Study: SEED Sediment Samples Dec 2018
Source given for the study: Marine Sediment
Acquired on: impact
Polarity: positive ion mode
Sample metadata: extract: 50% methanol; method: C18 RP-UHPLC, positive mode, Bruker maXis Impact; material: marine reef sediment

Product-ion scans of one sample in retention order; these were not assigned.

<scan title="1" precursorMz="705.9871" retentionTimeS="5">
<mz>405.8094 602.0148 603.0204 622.0327 644.0098 645.0112 685.9688 705.9823</mz>
<I>5.4 16.7 8.9 4.9 100.0 10.1 6.0 38.0</I>
</scan>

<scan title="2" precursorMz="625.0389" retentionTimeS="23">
<mz>393.9712 455.9878 475.9938 477.9897 540.0062 558.0177 622.0289 623.0312</mz>
<I>2.2 2.1 2.4 4.3 11.1 3.6 100.0 17.3</I>
</scan>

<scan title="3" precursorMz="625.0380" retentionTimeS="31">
<mz>393.9716 455.9880 475.9947 477.9892 540.0065 558.0168 622.0289 623.0325</mz>
<I>2.4 2.3 2.5 4.1 10.7 3.3 100.0 16.7</I>
</scan>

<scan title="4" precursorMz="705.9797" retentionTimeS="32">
<mz>582.0101 602.0242 644.0102 645.0167 705.9838</mz>
<I>6.3 18.7 100.0 20.1 29.5</I>
</scan>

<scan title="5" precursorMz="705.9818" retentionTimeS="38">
<mz>582.0168 602.0168 644.0086 645.0146 705.9865</mz>
<I>5.2 21.0 100.0 11.4 35.3</I>
</scan>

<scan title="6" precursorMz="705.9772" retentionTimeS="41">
<mz>602.0306 603.0289 644.0095 645.0061 685.9831 705.9796</mz>
<I>14.8 5.2 100.0 11.7 4.6 42.6</I>
</scan>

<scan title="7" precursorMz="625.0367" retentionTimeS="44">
<mz>393.9706 455.9864 475.9943 477.9889 540.0062 558.0163 622.0290 623.0319</mz>
<I>2.5 2.0 2.3 4.2 11.6 3.8 100.0 17.8</I>
</scan>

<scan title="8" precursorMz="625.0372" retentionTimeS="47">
<mz>393.9710 455.9883 475.9944 477.9891 540.0067 558.0172 622.0289 623.0325</mz>
<I>2.8 2.5 2.7 4.6 11.8 3.4 100.0 17.8</I>
</scan>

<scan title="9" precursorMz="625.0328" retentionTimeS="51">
<mz>393.9714 455.9880 475.9940 477.9901 540.0063 558.0171 622.0288 623.0319</mz>
<I>2.4 2.1 2.5 4.1 11.7 4.0 100.0 16.9</I>
</scan>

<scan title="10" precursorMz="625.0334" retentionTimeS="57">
<mz>393.9724 455.9883 475.9940 477.9900 540.0060 558.0167 622.0287 623.0318</mz>
<I>2.6 2.2 2.7 4.6 12.0 3.6 100.0 18.4</I>
</scan>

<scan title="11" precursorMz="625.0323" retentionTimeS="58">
<mz>393.9717 455.9883 475.9933 477.9895 540.0062 558.0168 622.0289 623.0320</mz>
<I>2.5 2.3 2.4 4.3 11.3 3.9 100.0 17.6</I>
</scan>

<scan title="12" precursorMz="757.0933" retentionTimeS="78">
<mz>136.0728 137.0772 140.0674 396.0285 644.0098 645.0139 646.0079 713.9279</mz>
<I>17.5 3.7 2.5 2.4 100.0 20.6 4.6 2.7</I>
</scan>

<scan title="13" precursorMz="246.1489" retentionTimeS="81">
<mz>96.0815 133.0652 136.0733 142.0703 151.0752 152.0385 160.0811 170.0491 188.0602 206.0704</mz>
<I>7.7 19.8 100.0 24.7 63.8 26.5 33.3 30.2 22.6 9.0</I>
</scan>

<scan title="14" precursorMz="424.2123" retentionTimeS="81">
<mz>152.0383 170.0492 188.0594 198.0439 199.0480 216.0542 217.0587 234.0647 311.1280 329.1372</mz>
<I>4.9 6.2 4.9 96.1 7.3 100.0 7.5 28.6 32.7 9.7</I>
</scan>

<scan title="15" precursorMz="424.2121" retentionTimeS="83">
<mz>170.0487 198.0439 199.0471 216.0546 217.0574 234.0652 265.1224 283.1338 311.1277 329.1373</mz>
<I>5.2 98.4 7.9 100.0 7.3 30.3 6.4 6.4 36.7 11.6</I>
</scan>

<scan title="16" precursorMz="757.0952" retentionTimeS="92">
<mz>136.0732 644.0094 645.0143 731.9255</mz>
<I>22.2 100.0 17.2 2.9</I>
</scan>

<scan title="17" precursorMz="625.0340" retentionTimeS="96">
<mz>393.9714 455.9881 475.9928 477.9901 540.0056 558.0176 622.0287 623.0317</mz>
<I>2.2 2.0 2.1 4.1 10.2 3.7 100.0 17.2</I>
</scan>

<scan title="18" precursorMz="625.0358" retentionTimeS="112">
<mz>393.9713 455.9883 475.9935 477.9907 540.0062 558.0168 622.0287 623.0314</mz>
<I>2.3 2.2 2.4 4.3 11.5 3.6 100.0 17.6</I>
</scan>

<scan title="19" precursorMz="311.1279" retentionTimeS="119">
<mz>181.0637 199.0707 249.1563 265.1222 266.1241 283.1341 284.1381 301.1450 302.1480 311.1249</mz>
<I>7.1 7.5 35.5 100.0 14.1 88.8 14.3 63.7 14.6 13.3</I>
</scan>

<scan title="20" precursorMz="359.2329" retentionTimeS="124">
<mz>202.1032 237.1436 246.1484 249.1573 250.1588 265.1203 283.1352 301.1447 311.1298 329.1373</mz>
<I>10.8 18.5 100.0 84.4 8.1 28.8 23.5 19.0 9.1 8.7</I>
</scan>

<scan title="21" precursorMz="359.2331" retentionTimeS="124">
<mz>202.1059 237.1430 246.1487 249.1573 250.1659 265.1235 266.1248 283.1332 301.1416 311.1291</mz>
<I>7.1 30.8 100.0 79.2 7.3 31.7 7.2 29.7 21.2 14.7</I>
</scan>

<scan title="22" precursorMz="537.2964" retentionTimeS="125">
<mz>249.1562 265.1208 283.1348 301.1426 311.1285 312.1316 329.1391 330.1441 491.2899 492.2979</mz>
<I>4.4 9.3 18.5 12.7 100.0 21.1 46.4 9.9 13.4 3.0</I>
</scan>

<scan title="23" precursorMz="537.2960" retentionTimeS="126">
<mz>249.1591 265.1211 283.1324 301.1457 311.1280 312.1332 313.1296 329.1386 330.1410 491.2880</mz>
<I>7.9 14.1 13.5 9.9 100.0 16.7 4.4 52.3 12.3 21.0</I>
</scan>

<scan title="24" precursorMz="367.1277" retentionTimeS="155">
<mz>100.9910 145.0172 189.0423 207.0546 233.0698 251.0803 277.0952 278.0960 321.1216 322.1223</mz>
<I>8.7 27.1 60.3 24.1 74.7 39.0 78.7 10.5 100.0 11.3</I>
</scan>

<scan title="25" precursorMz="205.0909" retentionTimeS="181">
<mz>100.9912 119.0011 126.0441 139.0522 145.0170 161.0636 163.0281 181.0412 183.0774 189.0435</mz>
<I>33.3 14.1 19.0 20.4 100.0 43.8 45.2 10.0 27.7 47.5</I>
</scan>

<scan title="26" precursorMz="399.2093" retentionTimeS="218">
<mz>115.9596 373.9661 399.2070</mz>
<I>93.4 48.6 100.0</I>
</scan>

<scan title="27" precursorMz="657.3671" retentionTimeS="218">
<mz>655.3535 657.3672</mz>
<I>3.9 100.0</I>
</scan>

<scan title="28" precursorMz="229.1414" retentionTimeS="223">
<mz>172.1109 173.1201 229.1398</mz>
<I>45.6 100.0 26.5</I>
</scan>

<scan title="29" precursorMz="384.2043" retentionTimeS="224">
<mz>87.0464 89.0597 133.0876 145.0147 277.0921 381.6952 384.2036</mz>
<I>3.3 6.8 4.7 3.0 3.7 6.2 100.0</I>
</scan>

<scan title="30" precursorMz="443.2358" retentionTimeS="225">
<mz>234.0750 349.1875 396.2032 440.2244 440.7256 443.2350</mz>
<I>8.4 8.7 12.7 18.8 22.3 100.0</I>
</scan>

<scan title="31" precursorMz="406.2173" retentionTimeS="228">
<mz>89.0615 133.0865 177.1125 189.0462 209.1712 233.0697 240.1120 277.0946 403.7099 406.2170</mz>
<I>3.3 4.0 2.3 2.9 2.1 7.0 2.3 3.2 5.2 100.0</I>
</scan>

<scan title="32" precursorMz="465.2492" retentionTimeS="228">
<mz>89.0614 349.1811 361.1885 405.2049 437.2383 462.2383 462.7420 463.2560 463.3270 465.2481</mz>
<I>8.0 5.3 3.3 3.7 6.6 20.0 6.5 3.9 36.9 100.0</I>
</scan>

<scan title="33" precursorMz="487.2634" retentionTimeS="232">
<mz>177.1141 349.1782 437.2315 484.2512 487.2626</mz>
<I>7.7 4.5 7.4 6.3 100.0</I>
</scan>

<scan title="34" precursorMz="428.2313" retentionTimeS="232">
<mz>89.0598 133.0845 177.1121 359.2314 379.2124 425.2189 428.2281</mz>
<I>7.7 6.3 13.4 7.3 6.3 6.9 100.0</I>
</scan>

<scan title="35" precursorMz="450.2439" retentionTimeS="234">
<mz>89.0606 133.0838 177.1126 221.1385 447.2367 447.7381 448.2285 450.2434</mz>
<I>1.8 7.3 2.1 3.0 4.4 3.3 2.0 100.0</I>
</scan>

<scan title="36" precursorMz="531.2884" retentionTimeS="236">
<mz>89.0612 133.0847 177.1125 305.1536 361.1869 437.2363 528.2864 528.7815 529.2772 531.2892</mz>
<I>2.3 3.2 3.3 1.8 2.1 3.4 6.5 3.5 4.0 100.0</I>
</scan>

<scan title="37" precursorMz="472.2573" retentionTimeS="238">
<mz>89.0603 133.0842 469.2442 469.7497 472.2569</mz>
<I>5.2 4.5 4.0 2.4 100.0</I>
</scan>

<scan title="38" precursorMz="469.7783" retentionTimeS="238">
<mz>89.0588 133.0858</mz>
<I>100.0 66.8</I>
</scan>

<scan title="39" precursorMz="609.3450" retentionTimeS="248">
<mz>606.3452 607.3107 609.3466</mz>
<I>5.0 3.5 100.0</I>
</scan>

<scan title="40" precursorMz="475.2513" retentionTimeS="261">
<mz>475.2509 475.3273</mz>
<I>100.0 10.2</I>
</scan>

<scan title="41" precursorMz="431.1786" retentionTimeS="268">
<mz>124.9375 185.1149 287.0631 288.0658 425.1607 431.1781</mz>
<I>13.4 4.1 13.3 1.3 0.6 100.0</I>
</scan>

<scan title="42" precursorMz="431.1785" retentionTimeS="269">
<mz>124.9374 142.9483 185.1150 287.0632 288.0663 431.1781</mz>
<I>14.5 0.6 4.6 14.0 1.5 100.0</I>
</scan>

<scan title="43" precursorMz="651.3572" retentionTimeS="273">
<mz>649.3379 651.3570</mz>
<I>2.7 100.0</I>
</scan>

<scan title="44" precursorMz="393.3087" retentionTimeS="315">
<mz>95.0873 109.1024 231.2084 266.2477 267.2503 291.2092 357.2898 375.3000 376.3082 393.3099</mz>
<I>7.3 5.9 5.8 100.0 16.1 3.4 3.4 73.1 10.0 64.2</I>
</scan>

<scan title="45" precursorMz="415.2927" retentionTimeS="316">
<mz>140.0683 415.2924</mz>
<I>10.5 100.0</I>
</scan>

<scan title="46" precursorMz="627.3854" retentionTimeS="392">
<mz>307.2617 477.9956 542.0104 560.0245 624.0326 624.8768 625.0339 627.3793</mz>
<I>6.1 6.8 5.6 5.7 99.8 4.5 20.1 100.0</I>
</scan>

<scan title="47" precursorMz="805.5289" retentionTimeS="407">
<mz>158.9617 200.9551 206.8962 226.9493 805.5294</mz>
<I>1.8 1.1 1.2 2.0 100.0</I>
</scan>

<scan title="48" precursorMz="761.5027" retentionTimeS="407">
<mz>216.9203 226.9496 759.4774 761.5018</mz>
<I>1.4 1.7 1.0 100.0</I>
</scan>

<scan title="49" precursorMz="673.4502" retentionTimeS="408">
<mz>158.9642 200.9527 559.3353 670.4218 671.4453 673.4494</mz>
<I>1.0 1.2 1.3 1.9 0.9 100.0</I>
</scan>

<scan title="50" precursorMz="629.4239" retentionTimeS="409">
<mz>628.3851 629.4257</mz>
<I>5.2 100.0</I>
</scan>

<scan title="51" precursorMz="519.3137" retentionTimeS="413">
<mz>227.2001 228.2049 517.3658 519.3148</mz>
<I>7.8 2.2 2.2 100.0</I>
</scan>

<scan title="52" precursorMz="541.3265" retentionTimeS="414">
<mz>200.9523 227.2011 475.2861 475.8036 541.3283</mz>
<I>11.0 7.9 12.6 4.9 100.0</I>
</scan>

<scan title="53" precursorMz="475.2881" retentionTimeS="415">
<mz>227.2012 228.2018 473.3410 475.2888</mz>
<I>16.8 2.6 3.9 100.0</I>
</scan>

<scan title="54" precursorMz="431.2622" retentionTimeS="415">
<mz>89.0603 90.9744 130.0451 158.9620 174.0745 196.0839 227.2004 228.2040 429.3227 431.2608</mz>
<I>4.8 6.2 3.6 6.4 10.5 3.5 54.0 10.2 9.6 100.0</I>
</scan>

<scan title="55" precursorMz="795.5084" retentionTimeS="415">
<mz>795.5078</mz>
<I>100.0</I>
</scan>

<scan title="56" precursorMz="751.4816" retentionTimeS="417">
<mz>751.4816</mz>
<I>100.0</I>
</scan>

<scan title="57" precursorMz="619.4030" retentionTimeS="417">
<mz>540.0067 619.4030</mz>
<I>1.3 100.0</I>
</scan>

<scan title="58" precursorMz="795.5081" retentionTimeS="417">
<mz>227.2046 619.4072 620.4036 663.4265 664.4344 795.5076</mz>
<I>0.8 1.5 0.7 8.0 1.4 100.0</I>
</scan>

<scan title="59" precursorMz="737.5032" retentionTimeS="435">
<mz>737.5016</mz>
<I>100.0</I>
</scan>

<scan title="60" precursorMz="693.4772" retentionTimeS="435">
<mz>200.9551 216.9232 226.9536 693.4747</mz>
<I>0.9 1.1 1.2 100.0</I>
</scan>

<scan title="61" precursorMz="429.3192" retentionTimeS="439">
<mz>90.9777 158.9642 311.2953 312.2994 429.3188</mz>
<I>2.2 1.5 37.0 6.6 100.0</I>
</scan>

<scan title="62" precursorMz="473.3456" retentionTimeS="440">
<mz>200.9513 471.2423 473.3463</mz>
<I>8.5 10.2 100.0</I>
</scan>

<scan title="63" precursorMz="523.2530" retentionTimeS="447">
<mz>521.3119 523.2552</mz>
<I>3.9 100.0</I>
</scan>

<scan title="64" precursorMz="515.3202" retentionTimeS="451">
<mz>128.9564 515.3179</mz>
<I>4.6 100.0</I>
</scan>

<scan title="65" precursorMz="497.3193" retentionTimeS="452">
<mz>90.9754 158.9644 226.9503 497.3198</mz>
<I>3.1 3.1 2.6 100.0</I>
</scan>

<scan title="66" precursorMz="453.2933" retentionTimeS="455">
<mz>103.0744 147.0986 377.2161 451.3008 453.2923</mz>
<I>1.2 1.6 1.4 1.4 100.0</I>
</scan>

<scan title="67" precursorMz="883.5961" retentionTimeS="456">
<mz>158.9680 200.9544 226.9500 883.5933</mz>
<I>5.2 2.9 7.5 100.0</I>
</scan>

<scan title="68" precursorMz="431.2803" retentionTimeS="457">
<mz>90.9771 158.9652 226.9537 311.2904 429.2586 431.2792</mz>
<I>3.7 7.7 3.9 3.2 4.6 100.0</I>
</scan>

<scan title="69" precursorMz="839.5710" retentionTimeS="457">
<mz>158.9642 216.9230 226.9504 294.9409 362.9309 839.5694</mz>
<I>0.6 0.5 2.4 0.5 0.5 100.0</I>
</scan>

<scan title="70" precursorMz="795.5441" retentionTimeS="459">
<mz>200.9516 795.5441</mz>
<I>0.5 100.0</I>
</scan>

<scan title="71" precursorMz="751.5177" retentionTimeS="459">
<mz>751.5183</mz>
<I>100.0</I>
</scan>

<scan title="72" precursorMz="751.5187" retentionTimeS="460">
<mz>751.5190</mz>
<I>100.0</I>
</scan>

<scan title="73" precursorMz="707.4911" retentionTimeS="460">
<mz>707.4919</mz>
<I>100.0</I>
</scan>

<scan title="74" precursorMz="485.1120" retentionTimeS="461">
<mz>158.9619 485.1122</mz>
<I>2.6 100.0</I>
</scan>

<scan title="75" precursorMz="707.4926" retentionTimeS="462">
<mz>707.4918</mz>
<I>100.0</I>
</scan>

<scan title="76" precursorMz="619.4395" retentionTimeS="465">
<mz>331.9542 393.9705 413.9764 415.9724 455.9850 475.9940 477.9891 540.0062 558.0162 619.4394</mz>
<I>0.8 1.7 1.3 1.1 1.6 1.8 2.7 8.1 2.3 100.0</I>
</scan>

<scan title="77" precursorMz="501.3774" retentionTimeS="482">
<mz>158.9628 226.9499 501.3761</mz>
<I>4.9 10.7 100.0</I>
</scan>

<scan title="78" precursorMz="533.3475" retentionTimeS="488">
<mz>200.9525 531.3864 533.3482</mz>
<I>6.1 6.6 100.0</I>
</scan>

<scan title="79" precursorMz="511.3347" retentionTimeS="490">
<mz>128.9535 256.2630 287.0632 508.3291 511.3347</mz>
<I>3.1 3.1 2.9 2.8 100.0</I>
</scan>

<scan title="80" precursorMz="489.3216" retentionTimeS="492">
<mz>90.9737 103.0765 158.9626 216.9217 226.9524 265.0849 366.9550 489.3217</mz>
<I>3.6 5.3 7.9 3.9 5.7 3.9 3.1 100.0</I>
</scan>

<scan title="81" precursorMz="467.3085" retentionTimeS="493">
<mz>467.3081 467.8084</mz>
<I>100.0 47.8</I>
</scan>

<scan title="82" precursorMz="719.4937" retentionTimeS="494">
<mz>158.9635 174.9518 200.9527 310.9293 378.9173 437.1809 719.4914</mz>
<I>4.1 3.4 5.0 5.5 5.4 3.3 100.0</I>
</scan>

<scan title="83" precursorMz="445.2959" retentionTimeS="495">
<mz>445.2933</mz>
<I>100.0</I>
</scan>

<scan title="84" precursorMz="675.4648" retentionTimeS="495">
<mz>64.9802 158.9641 174.9510 200.9518 216.9229 218.9185 226.9501 264.9256 336.9261 675.4649</mz>
<I>1.5 1.8 1.1 10.8 2.0 1.4 2.2 1.2 3.9 100.0</I>
</scan>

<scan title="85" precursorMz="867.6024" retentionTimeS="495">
<mz>158.9637 200.9525 226.9524 264.9353 336.9311 394.8818 462.8950 867.6006</mz>
<I>1.9 1.9 1.7 0.9 0.9 0.9 1.0 100.0</I>
</scan>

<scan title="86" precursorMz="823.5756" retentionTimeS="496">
<mz>158.9634 200.9500 226.9529 823.5762</mz>
<I>0.6 0.6 1.4 100.0</I>
</scan>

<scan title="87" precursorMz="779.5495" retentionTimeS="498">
<mz>779.5490</mz>
<I>100.0</I>
</scan>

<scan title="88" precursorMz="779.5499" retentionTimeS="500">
<mz>90.9773 128.9551 226.9514 232.9105 310.9317 368.8855 401.3054 779.5505</mz>
<I>1.2 1.8 1.2 1.2 1.7 2.3 2.5 100.0</I>
</scan>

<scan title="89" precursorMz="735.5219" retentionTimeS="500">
<mz>735.5236</mz>
<I>100.0</I>
</scan>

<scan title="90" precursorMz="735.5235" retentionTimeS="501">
<mz>200.9515 216.9249 735.5232</mz>
<I>1.3 0.6 100.0</I>
</scan>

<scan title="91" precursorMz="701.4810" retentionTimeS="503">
<mz>90.9770 140.0716 158.9623 216.9221 226.9517 362.9321 370.7922 644.0125 701.4829</mz>
<I>6.2 5.2 17.2 4.2 50.7 6.5 4.3 4.6 100.0</I>
</scan>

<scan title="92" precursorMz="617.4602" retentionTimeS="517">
<mz>331.9532 393.9693 413.9775 415.9735 455.9902 475.9936 477.9897 540.0059 558.0165 617.4595</mz>
<I>4.3 7.7 4.2 4.0 4.9 8.3 12.0 30.2 10.5 100.0</I>
</scan>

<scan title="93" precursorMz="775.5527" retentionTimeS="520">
<mz>158.9633 200.9550 218.9178 226.9525 232.9146 242.9409 310.9267 772.5245 773.5131 775.5563</mz>
<I>9.6 13.7 5.6 9.8 6.0 4.7 4.9 4.8 4.8 100.0</I>
</scan>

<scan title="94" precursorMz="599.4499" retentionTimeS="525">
<mz>158.9661 174.9527 190.9277 200.9507 312.3180 597.3026 597.4135 599.4485</mz>
<I>1.3 0.7 1.1 4.7 0.9 0.8 0.8 100.0</I>
</scan>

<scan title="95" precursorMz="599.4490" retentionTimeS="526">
<mz>64.9797 158.9620 190.9226 200.9526 216.9256 226.9556 326.9024 596.5982 597.3957 599.4504</mz>
<I>6.4 6.0 10.5 48.5 6.2 5.9 6.8 14.8 14.6 100.0</I>
</scan>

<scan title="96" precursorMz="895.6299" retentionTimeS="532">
<mz>90.9779 158.9638 200.9513 216.9244 226.9524 352.9130 354.8952 488.8931 556.8643 895.6381</mz>
<I>6.4 9.6 8.5 13.9 26.4 12.4 4.9 10.9 7.1 100.0</I>
</scan>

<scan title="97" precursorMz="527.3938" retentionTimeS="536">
<mz>90.9761 158.9650 184.8901 200.9524 226.9489 525.2914 527.3947</mz>
<I>5.3 6.1 12.0 11.1 4.9 14.0 100.0</I>
</scan>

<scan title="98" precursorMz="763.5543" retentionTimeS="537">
<mz>158.9631 200.9537 216.9236 226.9516 352.9016 420.8827 763.5550</mz>
<I>5.9 3.1 4.9 16.4 4.4 2.0 100.0</I>
</scan>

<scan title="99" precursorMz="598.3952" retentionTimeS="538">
<mz>90.9791 184.8915 200.9517 226.9508 283.2644 311.2976 312.3277 326.8998 596.5942 598.3989</mz>
<I>6.5 6.8 70.2 19.7 7.4 6.7 7.4 7.2 12.8 100.0</I>
</scan>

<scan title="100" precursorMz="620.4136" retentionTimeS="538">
<mz>351.9596 393.9721 413.9773 415.9713 455.9877 475.9940 477.9906 540.0062 541.0099 558.0159</mz>
<I>9.8 20.9 13.9 14.7 18.3 21.3 35.7 100.0 11.7 26.5</I>
</scan>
